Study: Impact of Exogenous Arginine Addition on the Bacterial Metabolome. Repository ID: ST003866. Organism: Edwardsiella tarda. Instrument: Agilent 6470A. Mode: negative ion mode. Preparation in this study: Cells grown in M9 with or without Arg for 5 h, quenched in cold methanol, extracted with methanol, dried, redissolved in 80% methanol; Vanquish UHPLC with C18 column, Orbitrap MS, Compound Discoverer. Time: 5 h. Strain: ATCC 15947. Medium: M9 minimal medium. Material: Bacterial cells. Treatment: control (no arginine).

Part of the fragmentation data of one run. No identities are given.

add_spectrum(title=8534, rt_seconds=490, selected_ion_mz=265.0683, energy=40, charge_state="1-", mz_array=np.array([96.959]), intensity_array=np.array([1.000]))

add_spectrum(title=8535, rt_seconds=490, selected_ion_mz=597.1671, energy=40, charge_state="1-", mz_array=np.array([78.958, 110.984, 112.984, 152.995, 167.010, 225.185, 227.201, 293.173, 393.204, 461.192]), intensity_array=np.array([0.083, 0.035, 0.155, 0.093, 0.035, 1.000, 0.040, 0.034, 0.390, 0.287]))

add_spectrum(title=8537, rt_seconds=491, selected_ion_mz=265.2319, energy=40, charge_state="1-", mz_array=np.array([96.959]), intensity_array=np.array([1.000]))

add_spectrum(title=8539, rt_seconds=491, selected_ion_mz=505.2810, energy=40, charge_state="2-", mz_array=np.array([78.958, 152.995, 164.927, 218.230, 218.270, 224.868, 239.202, 240.205, 253.217, 267.233, 269.213, 437.246, 464.976, 505.286]), intensity_array=np.array([0.500, 0.658, 0.331, 0.596, 0.356, 0.238, 0.307, 0.722, 0.941, 1.000, 0.335, 0.659, 0.219, 0.436]))

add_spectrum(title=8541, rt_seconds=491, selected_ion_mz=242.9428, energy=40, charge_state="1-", mz_array=np.array([118.965, 146.960, 160.976, 174.955]), intensity_array=np.array([0.168, 0.694, 0.031, 1.000]))

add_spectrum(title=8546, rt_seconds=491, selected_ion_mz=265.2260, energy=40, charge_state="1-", mz_array=np.array([96.959]), intensity_array=np.array([1.000]))

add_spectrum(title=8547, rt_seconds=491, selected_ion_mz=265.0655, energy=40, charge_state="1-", mz_array=np.array([96.959]), intensity_array=np.array([1.000]))

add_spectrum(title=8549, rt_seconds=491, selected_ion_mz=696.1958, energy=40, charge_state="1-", mz_array=np.array([78.958, 112.984, 152.995, 182.780, 199.798, 217.839, 217.867, 227.201, 227.224, 251.148, 280.698, 424.247, 492.232]), intensity_array=np.array([0.086, 0.253, 0.048, 0.043, 0.043, 0.397, 0.192, 1.000, 0.042, 0.043, 0.042, 0.238, 0.378]))

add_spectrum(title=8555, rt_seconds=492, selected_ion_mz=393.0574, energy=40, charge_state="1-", mz_array=np.array([225.186]), intensity_array=np.array([1.000]))

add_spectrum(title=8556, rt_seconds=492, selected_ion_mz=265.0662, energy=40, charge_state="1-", mz_array=np.array([96.959]), intensity_array=np.array([1.000]))

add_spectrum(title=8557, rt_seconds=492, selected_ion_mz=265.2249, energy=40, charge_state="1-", mz_array=np.array([96.959]), intensity_array=np.array([1.000]))

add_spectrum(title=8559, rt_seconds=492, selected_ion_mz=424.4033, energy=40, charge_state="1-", mz_array=np.array([78.958, 227.202, 228.205]), intensity_array=np.array([0.030, 1.000, 0.045]))

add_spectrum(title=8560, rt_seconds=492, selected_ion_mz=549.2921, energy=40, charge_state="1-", mz_array=np.array([78.958, 152.995, 225.185, 227.201, 228.205, 321.089, 340.982, 482.206, 532.266, 549.299]), intensity_array=np.array([0.342, 0.439, 0.168, 1.000, 0.080, 0.070, 0.053, 0.068, 0.299, 0.197]))

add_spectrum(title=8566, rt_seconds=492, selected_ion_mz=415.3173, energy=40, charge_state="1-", mz_array=np.array([78.957, 83.875, 102.055, 110.984, 185.077, 243.006, 260.883, 342.876, 394.995, 399.098]), intensity_array=np.array([0.275, 0.078, 0.514, 0.088, 1.000, 0.097, 0.091, 0.096, 0.085, 0.193]))

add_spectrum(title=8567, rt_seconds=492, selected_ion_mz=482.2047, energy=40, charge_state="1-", mz_array=np.array([78.958, 152.995, 219.132, 219.155, 227.175, 227.201, 228.204, 381.207, 424.248, 482.199]), intensity_array=np.array([0.170, 0.266, 0.070, 0.076, 0.036, 1.000, 0.081, 0.041, 0.243, 0.229]))

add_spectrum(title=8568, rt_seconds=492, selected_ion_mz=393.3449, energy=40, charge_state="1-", mz_array=np.array([225.186, 226.188]), intensity_array=np.array([1.000, 0.052]))

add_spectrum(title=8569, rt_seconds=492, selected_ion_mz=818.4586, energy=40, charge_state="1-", mz_array=np.array([59.993, 78.958, 140.123, 152.994, 221.837, 225.186, 227.201, 246.029, 319.958, 387.953, 391.939, 393.206, 424.246, 530.918]), intensity_array=np.array([0.039, 0.057, 0.039, 0.045, 0.040, 0.444, 1.000, 0.043, 0.046, 0.043, 0.045, 0.153, 0.523, 0.055]))

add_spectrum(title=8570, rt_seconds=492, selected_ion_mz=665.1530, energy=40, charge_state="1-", mz_array=np.array([55.987, 69.919, 78.957, 112.984, 152.995, 218.256, 225.185, 230.994, 393.207, 461.190, 616.652]), intensity_array=np.array([0.093, 0.081, 0.123, 0.266, 0.183, 0.935, 1.000, 0.102, 0.310, 0.488, 0.101]))

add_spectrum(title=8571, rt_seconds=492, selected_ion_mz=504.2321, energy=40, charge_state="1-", mz_array=np.array([78.958, 152.996, 227.201, 239.201, 268.238, 436.248, 475.659, 484.990]), intensity_array=np.array([1.000, 0.402, 0.274, 0.812, 0.200, 0.403, 0.153, 0.164]))

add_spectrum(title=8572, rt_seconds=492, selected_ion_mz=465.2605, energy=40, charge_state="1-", mz_array=np.array([78.958, 224.866, 225.185, 226.189, 227.202, 240.172, 267.232, 268.205, 268.234, 297.242, 297.273]), intensity_array=np.array([0.347, 0.203, 0.117, 0.147, 0.162, 0.092, 0.190, 0.133, 0.495, 1.000, 0.150]))

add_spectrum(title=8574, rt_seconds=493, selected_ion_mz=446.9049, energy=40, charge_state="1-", mz_array=np.array([62.944, 78.958, 104.086, 146.960, 152.995, 174.955, 190.106, 196.038, 242.943, 310.928]), intensity_array=np.array([0.045, 0.228, 0.053, 0.455, 0.089, 1.000, 0.051, 0.119, 0.521, 0.062]))

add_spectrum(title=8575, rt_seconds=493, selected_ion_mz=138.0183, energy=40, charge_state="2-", mz_array=np.array([51.870, 52.426, 56.262, 108.020, 138.018, 187.227, 191.626, 209.593, 219.354, 221.864]), intensity_array=np.array([0.091, 0.089, 0.094, 0.249, 1.000, 0.097, 0.089, 0.118, 0.089, 0.354]))

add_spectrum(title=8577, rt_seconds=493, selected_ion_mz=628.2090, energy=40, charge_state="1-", mz_array=np.array([78.958, 112.984, 227.201, 424.247, 492.233]), intensity_array=np.array([0.054, 0.108, 1.000, 0.407, 0.185]))

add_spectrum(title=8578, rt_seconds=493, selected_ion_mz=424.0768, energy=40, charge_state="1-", mz_array=np.array([78.958, 227.202]), intensity_array=np.array([0.032, 1.000]))

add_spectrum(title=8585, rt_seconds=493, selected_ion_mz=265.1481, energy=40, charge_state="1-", mz_array=np.array([96.959, 265.148]), intensity_array=np.array([0.804, 1.000]))

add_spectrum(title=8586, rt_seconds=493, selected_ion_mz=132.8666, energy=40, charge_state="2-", mz_array=np.array([100.932, 115.919, 116.919, 117.917, 132.867]), intensity_array=np.array([0.052, 1.000, 0.071, 0.073, 0.095]))

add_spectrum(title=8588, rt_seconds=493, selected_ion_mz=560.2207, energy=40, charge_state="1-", mz_array=np.array([78.958, 227.201, 424.246, 492.233]), intensity_array=np.array([0.052, 1.000, 0.428, 0.156]))

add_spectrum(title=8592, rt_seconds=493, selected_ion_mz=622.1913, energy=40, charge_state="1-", mz_array=np.array([78.958, 146.960, 152.995, 164.926, 174.955, 196.037, 223.964, 227.201, 298.002, 347.132, 357.159, 365.992, 508.199, 576.190]), intensity_array=np.array([0.870, 0.256, 0.415, 0.401, 0.285, 0.532, 0.130, 0.191, 0.266, 0.344, 0.213, 0.125, 1.000, 0.264]))

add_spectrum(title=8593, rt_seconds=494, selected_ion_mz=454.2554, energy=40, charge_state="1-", mz_array=np.array([78.958, 112.984, 140.011, 191.069, 225.185, 226.189, 227.200, 235.208]), intensity_array=np.array([0.917, 0.070, 1.000, 0.035, 0.097, 0.175, 0.199, 0.033]))

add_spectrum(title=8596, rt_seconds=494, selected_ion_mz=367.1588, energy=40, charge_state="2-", mz_array=np.array([73.832, 78.958, 140.010, 152.995, 167.010, 199.169, 202.410, 214.048, 227.201, 303.454, 326.989, 346.991, 454.248, 507.114]), intensity_array=np.array([0.083, 0.229, 0.099, 0.252, 0.066, 1.000, 0.087, 0.184, 0.577, 0.109, 0.101, 0.123, 0.070, 0.148]))

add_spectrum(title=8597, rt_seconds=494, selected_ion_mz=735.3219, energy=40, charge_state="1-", mz_array=np.array([78.958, 140.010, 152.995, 171.005, 214.048, 227.201, 310.071, 520.266, 735.329]), intensity_array=np.array([1.000, 0.081, 0.845, 0.234, 0.131, 0.386, 0.162, 0.265, 0.351]))

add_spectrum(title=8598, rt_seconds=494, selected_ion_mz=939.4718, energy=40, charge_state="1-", mz_array=np.array([78.958, 227.201, 228.205, 424.247, 492.233, 871.484]), intensity_array=np.array([0.047, 1.000, 0.034, 0.414, 0.072, 0.079]))

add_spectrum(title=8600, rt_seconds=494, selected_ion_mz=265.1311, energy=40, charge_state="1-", mz_array=np.array([96.959]), intensity_array=np.array([1.000]))

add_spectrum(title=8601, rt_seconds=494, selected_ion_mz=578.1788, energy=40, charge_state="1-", mz_array=np.array([55.072, 78.958, 100.932, 115.919, 116.928, 130.943, 152.995, 227.201, 279.969, 299.767]), intensity_array=np.array([0.031, 0.150, 0.286, 1.000, 0.039, 0.804, 0.167, 0.090, 0.062, 0.031]))

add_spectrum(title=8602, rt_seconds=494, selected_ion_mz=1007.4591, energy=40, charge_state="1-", mz_array=np.array([78.958, 218.219, 227.201, 228.205, 424.247, 492.235, 871.482]), intensity_array=np.array([0.049, 0.055, 1.000, 0.035, 0.391, 0.163, 0.069]))

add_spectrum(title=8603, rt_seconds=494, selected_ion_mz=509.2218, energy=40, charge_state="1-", mz_array=np.array([55.963, 61.987, 71.951, 78.958, 152.995, 164.926, 174.955, 196.039, 214.049, 227.201, 250.064, 312.178, 424.246, 509.216]), intensity_array=np.array([0.036, 0.380, 0.040, 0.342, 0.076, 0.040, 0.042, 0.045, 0.046, 1.000, 0.042, 0.042, 0.268, 0.378]))

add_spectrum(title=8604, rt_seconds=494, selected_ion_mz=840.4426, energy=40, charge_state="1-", mz_array=np.array([78.958, 92.082, 225.185, 227.201, 250.926, 393.203, 424.246, 537.348, 630.997, 694.040, 840.448]), intensity_array=np.array([0.100, 0.036, 0.606, 1.000, 0.032, 0.254, 0.565, 0.034, 0.033, 0.063, 0.131]))

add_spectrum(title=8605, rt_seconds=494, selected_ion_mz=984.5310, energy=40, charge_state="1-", mz_array=np.array([78.958, 152.995, 224.856, 227.175, 227.201, 228.204, 424.247, 424.308, 537.295]), intensity_array=np.array([0.213, 0.337, 0.035, 0.033, 1.000, 0.044, 0.406, 0.034, 0.419]))

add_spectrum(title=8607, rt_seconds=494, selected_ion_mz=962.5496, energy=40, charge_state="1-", mz_array=np.array([78.958, 152.995, 196.039, 224.858, 224.880, 227.201, 537.294, 723.504, 775.911, 853.043]), intensity_array=np.array([0.226, 0.540, 0.059, 0.062, 0.081, 0.780, 1.000, 0.052, 0.060, 0.064]))

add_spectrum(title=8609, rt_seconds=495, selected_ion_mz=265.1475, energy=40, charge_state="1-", mz_array=np.array([96.959, 265.148]), intensity_array=np.array([0.811, 1.000]))

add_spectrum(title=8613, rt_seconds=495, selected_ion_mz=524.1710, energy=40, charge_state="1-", mz_array=np.array([78.958, 99.924, 115.920, 141.959, 152.995, 178.883, 179.891, 196.894, 227.201, 235.917, 464.127, 488.150, 506.159, 524.172]), intensity_array=np.array([0.944, 0.144, 0.123, 0.175, 0.784, 0.218, 0.249, 0.310, 0.455, 0.107, 0.089, 0.153, 0.094, 1.000]))

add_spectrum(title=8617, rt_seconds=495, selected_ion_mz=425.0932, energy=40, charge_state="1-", mz_array=np.array([78.958, 227.202, 228.205]), intensity_array=np.array([0.051, 1.000, 0.347]))

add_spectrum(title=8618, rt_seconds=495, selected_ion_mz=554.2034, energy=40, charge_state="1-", mz_array=np.array([78.958, 136.931, 140.010, 152.995, 164.926, 196.037, 217.968, 218.009, 224.877, 227.201, 279.990, 298.000, 347.131, 508.198]), intensity_array=np.array([1.000, 0.126, 0.111, 0.306, 0.419, 0.461, 0.268, 0.114, 0.083, 0.287, 0.091, 0.528, 0.268, 0.823]))

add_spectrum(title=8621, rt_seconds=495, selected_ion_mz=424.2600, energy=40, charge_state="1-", mz_array=np.array([227.201]), intensity_array=np.array([1.000]))

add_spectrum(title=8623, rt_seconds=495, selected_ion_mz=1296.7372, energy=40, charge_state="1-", mz_array=np.array([227.201, 424.246, 871.484, 872.482]), intensity_array=np.array([1.000, 0.282, 0.373, 0.034]))

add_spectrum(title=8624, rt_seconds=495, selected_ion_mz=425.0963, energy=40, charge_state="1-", mz_array=np.array([227.202, 228.205]), intensity_array=np.array([1.000, 0.348]))

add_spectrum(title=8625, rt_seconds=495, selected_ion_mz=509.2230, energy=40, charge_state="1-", mz_array=np.array([61.987, 78.958, 140.011, 145.829, 152.995, 169.979, 227.201, 227.225, 228.204, 281.216, 307.266, 424.246, 509.222]), intensity_array=np.array([0.389, 0.211, 0.041, 0.035, 0.141, 0.039, 1.000, 0.080, 0.041, 0.042, 0.036, 0.325, 0.281]))

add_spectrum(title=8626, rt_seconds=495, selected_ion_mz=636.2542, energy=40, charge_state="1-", mz_array=np.array([56.920, 69.015, 78.958, 96.968, 152.994, 184.044, 224.880, 227.201, 321.090, 381.205, 444.492, 538.281, 636.256]), intensity_array=np.array([0.049, 0.046, 1.000, 0.549, 0.680, 0.047, 0.061, 0.379, 0.053, 0.125, 0.054, 0.087, 0.365]))

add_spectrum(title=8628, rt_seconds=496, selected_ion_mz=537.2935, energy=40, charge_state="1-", mz_array=np.array([78.958, 96.968, 152.995, 227.201, 520.267, 537.294]), intensity_array=np.array([0.284, 0.043, 0.825, 1.000, 0.079, 0.756]))

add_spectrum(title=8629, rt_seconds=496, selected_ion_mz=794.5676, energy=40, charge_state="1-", mz_array=np.array([78.958, 218.823, 218.843, 218.863, 218.885, 227.201, 227.225, 343.285, 359.693, 424.247, 624.451, 719.775]), intensity_array=np.array([0.069, 0.065, 0.119, 0.094, 0.038, 1.000, 0.076, 0.042, 0.041, 0.537, 0.046, 0.040]))

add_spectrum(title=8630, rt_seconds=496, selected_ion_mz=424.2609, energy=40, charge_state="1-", mz_array=np.array([227.201]), intensity_array=np.array([1.000]))

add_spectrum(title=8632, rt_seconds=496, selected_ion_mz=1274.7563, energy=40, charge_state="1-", mz_array=np.array([227.201, 424.247]), intensity_array=np.array([1.000, 0.859]))

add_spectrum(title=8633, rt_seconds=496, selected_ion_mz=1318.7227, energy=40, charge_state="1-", mz_array=np.array([227.201, 424.247, 871.484]), intensity_array=np.array([1.000, 0.480, 0.219]))

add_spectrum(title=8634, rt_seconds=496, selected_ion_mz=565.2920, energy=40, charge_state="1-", mz_array=np.array([78.958, 96.968, 116.927, 152.995, 171.006, 217.915, 217.952, 227.201, 381.204, 473.166, 565.290]), intensity_array=np.array([0.544, 0.059, 0.047, 1.000, 0.033, 0.072, 0.039, 0.060, 0.446, 0.036, 0.153]))

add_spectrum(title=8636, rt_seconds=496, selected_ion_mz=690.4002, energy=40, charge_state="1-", mz_array=np.array([53.031, 78.958, 96.952, 96.959, 227.201, 265.148, 314.825, 412.874, 424.247]), intensity_array=np.array([0.055, 0.063, 0.089, 0.595, 0.222, 1.000, 0.068, 0.058, 0.109]))

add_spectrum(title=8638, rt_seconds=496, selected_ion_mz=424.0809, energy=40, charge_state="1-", mz_array=np.array([78.958, 227.201]), intensity_array=np.array([0.041, 1.000]))

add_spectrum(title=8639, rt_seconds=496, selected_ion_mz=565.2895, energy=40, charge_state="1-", mz_array=np.array([78.958, 96.968, 152.995, 217.890, 217.926, 227.201, 381.205, 565.292]), intensity_array=np.array([0.581, 0.057, 1.000, 0.030, 0.078, 0.076, 0.493, 0.161]))

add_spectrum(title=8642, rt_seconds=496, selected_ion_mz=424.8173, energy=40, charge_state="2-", mz_array=np.array([227.201, 228.205]), intensity_array=np.array([1.000, 0.111]))

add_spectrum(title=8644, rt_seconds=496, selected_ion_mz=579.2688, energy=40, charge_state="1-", mz_array=np.array([78.958, 96.968, 115.920, 152.995, 171.005, 217.844, 217.883, 227.201, 381.204]), intensity_array=np.array([0.449, 0.061, 0.034, 1.000, 0.033, 0.031, 0.042, 0.127, 0.366]))

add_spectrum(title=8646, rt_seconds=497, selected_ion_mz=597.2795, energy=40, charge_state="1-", mz_array=np.array([78.958, 96.969, 152.995, 171.006, 217.769, 217.802, 217.862, 218.834, 218.853, 218.874, 227.201, 381.205, 535.279, 597.285]), intensity_array=np.array([0.521, 0.043, 1.000, 0.065, 0.088, 0.324, 0.051, 0.071, 0.150, 0.101, 0.292, 0.260, 0.167, 0.107]))
